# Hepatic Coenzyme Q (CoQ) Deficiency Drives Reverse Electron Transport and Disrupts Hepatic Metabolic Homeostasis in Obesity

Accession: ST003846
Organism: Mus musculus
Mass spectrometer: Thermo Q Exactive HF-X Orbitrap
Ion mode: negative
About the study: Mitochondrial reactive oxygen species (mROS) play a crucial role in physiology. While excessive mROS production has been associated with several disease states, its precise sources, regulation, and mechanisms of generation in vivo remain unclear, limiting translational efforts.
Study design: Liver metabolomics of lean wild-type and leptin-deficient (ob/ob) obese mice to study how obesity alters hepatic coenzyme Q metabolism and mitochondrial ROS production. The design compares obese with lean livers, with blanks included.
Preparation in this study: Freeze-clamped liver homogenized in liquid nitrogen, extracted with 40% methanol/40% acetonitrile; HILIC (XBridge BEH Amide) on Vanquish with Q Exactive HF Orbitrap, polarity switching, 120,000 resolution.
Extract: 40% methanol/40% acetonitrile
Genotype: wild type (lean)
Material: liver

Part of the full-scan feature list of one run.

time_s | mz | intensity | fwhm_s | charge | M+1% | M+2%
578 | 116.929 | 4.1e6 | 19 | - | - | -
578 | 117.929 | 4.9e5 | 19 | 1 | 6 | -
578 | 236.953 | 4.2e5 | 19 | 1 | 3 | 3
578 | 101.061 | 1.8e5 | 19 | - | - | -
581 | 121.030 | 1.7e5 | 134 | - | - | -
582 | 362.051 | 3.2e6 | 7 | 1 | 9 | 1
582 | 384.033 | 2.8e5 | 7 | 1 | 13 | -
582 | 132.982 | 1.9e5 | 13 | - | - | -
585 | 289.033 | 1.4e6 | 6 | 1 | 6 | 2
589 | 154.947 | 5.3e5 | 20 | - | - | -
595 | 672.059 | 1.7e6 | 9 | 1 | 23 | 52
595 | 426.022 | 1.3e6 | 9 | 1 | 10 | 2
595 | 335.526 | 4.5e5 | 9 | - | - | -
595 | 611.145 | 4.1e5 | 11 | 1 | 22 | 7
595 | 305.069 | 3.6e5 | 11 | 1 | 2 | -
595 | 336.525 | 2.5e5 | 9 | 2 | 23 | -
595 | 694.042 | 2.3e5 | 11 | 1 | 29 | 55
596 | 247.843 | 7.4e5 | 34 | 1 | 2 | 34
596 | 245.845 | 6.5e5 | 34 | 1 | 4 | -
596 | 223.799 | 1.9e5 | 30 | 1 | 8 | 50
596 | 203.835 | 1.8e5 | 25 | - | - | -
597 | 180.957 | 4.2e5 | 27 | 1 | 4 | 43
597 | 174.954 | 2.4e5 | 24 | - | - | -
599 | 134.866 | 3.0e6 | 20 | - | - | -
599 | 132.868 | 2.7e6 | 24 | - | - | -
599 | 156.912 | 6.6e5 | 31 | - | - | -
599 | 112.923 | 3.7e5 | 31 | - | - | -
601 | 136.863 | 8.6e5 | 20 | - | - | -
603 | 242.080 | 1.1e6 | 11 | 1 | 6 | -
603 | 168.043 | 7.5e5 | 11 | 1 | 3 | -
603 | 230.766 | 2.5e5 | 23 | - | - | -
604 | 158.910 | 2.6e5 | 23 | - | - | -
605 | 259.022 | 1.9e6 | 8 | 1 | 6 | 2
605 | 114.902 | 3.0e5 | 25 | - | - | -
607 | 232.764 | 3.8e5 | 21 | - | - | -
607 | 234.762 | 2.3e5 | 21 | - | - | -
613 | 154.948 | 7.1e5 | 20 | - | - | -
649 | 134.047 | 2.6e5 | 21 | 1 | 6 | -
650 | 136.863 | 2.0e5 | 28 | - | - | -
656 | 181.010 | 3.3e5 | 316 | - | - | -
656 | 136.863 | 1.9e5 | 7 | - | - | -
677 | 136.863 | 1.7e5 | 75 | - | - | -
690 | 154.948 | 6.9e5 | 77 | - | - | -
706 | 204.971 | 2.7e5 | 266 | - | - | -
706 | 147.947 | 2.4e5 | 317 | - | - | -
755 | 154.062 | 2.1e5 | 101 | - | - | -
756 | 131.083 | 4.5e5 | 15 | 1 | 4 | -
766 | 154.062 | 1.9e5 | 58 | 1 | 8 | -
767 | 299.006 | 2.3e5 | 39 | 1 | 9 | -
768 | 112.923 | 1.9e5 | 75 | - | - | -
770 | 90.971 | 2.5e5 | 140 | - | - | -
772 | 176.949 | 4.7e5 | 8 | - | - | -
772 | 236.916 | 3.2e5 | 8 | - | - | -
772 | 178.945 | 3.1e5 | 8 | - | - | -
772 | 238.912 | 2.9e5 | 8 | - | - | -
772 | 234.921 | 2.1e5 | 10 | - | - | -
774 | 98.972 | 6.4e5 | 52 | - | - | -
774 | 96.976 | 2.1e5 | 29 | - | - | -
774 | 133.014 | 1.8e5 | 11 | - | - | -
778 | 96.960 | 2.0e5 | 6 | - | - | -
780 | 143.916 | 3.1e5 | 27 | - | - | -
780 | 192.912 | 2.0e5 | 10 | - | - | -
780 | 78.959 | 1.8e5 | 22 | - | - | -
781 | 194.906 | 3.8e6 | 10 | - | - | -
781 | 116.929 | 2.2e6 | 10 | - | - | -
781 | 195.906 | 6.3e5 | 9 | 1 | 8 | -
781 | 272.883 | 5.7e5 | 10 | - | - | -
781 | 117.929 | 2.3e5 | 9 | 1 | 6 | -
808 | 145.098 | 1.2e6 | 23 | 1 | 6 | -
813 | 134.865 | 7.4e5 | 21 | - | - | -
814 | 136.863 | 2.4e5 | 21 | - | - | -
815 | 132.868 | 9.6e5 | 33 | - | - | -
815 | 112.923 | 2.2e5 | 59 | - | - | -
817 | 196.994 | 6.0e5 | 120 | - | - | -
817 | 76.970 | 5.0e5 | 138 | - | - | -
817 | 156.912 | 3.8e5 | 140 | 1 | 3 | 35
817 | 227.101 | 1.9e5 | 27 | - | - | -
858 | 123.902 | 2.5e5 | 156 | - | - | -
858 | 112.923 | 2.0e5 | 56 | - | - | -
865 | 134.865 | 8.9e5 | 18 | - | - | -
865 | 136.863 | 2.1e5 | 12 | - | - | -
865 | 98.972 | 2.0e5 | 21 | - | - | -
865 | 114.902 | 1.9e5 | 104 | - | - | -
887 | 98.972 | 2.0e5 | 12 | - | - | -
901 | 98.972 | 2.1e5 | 16 | - | - | -
913 | 240.964 | 1.9e5 | 198 | 1 | 7 | -
921 | 98.972 | 2.6e5 | 11 | - | - | -
926 | 217.003 | 8.6e6 | 25 | 1 | 6 | 1
926 | 201.026 | 2.8e5 | 26 | 1 | 7 | 15
926 | 220.996 | 1.9e5 | 24 | 1 | 6 | -
928 | 174.993 | 2.8e6 | 44 | 1 | 4 | 1
928 | 299.006 | 3.9e5 | 25 | - | - | -
928 | 98.972 | 3.1e5 | 13 | - | - | -
928 | 256.996 | 3.0e5 | 71 | - | - | -
928 | 112.923 | 1.8e5 | 31 | - | - | -
928 | 374.992 | 1.7e5 | 15 | 1 | 10 | -
929 | 176.949 | 1.9e5 | 14 | - | - | -
931 | 132.982 | 1.3e6 | 49 | 1 | 2 | 1
931 | 90.971 | 6.4e5 | 180 | - | - | -
932 | 194.906 | 2.9e6 | 7 | - | - | -
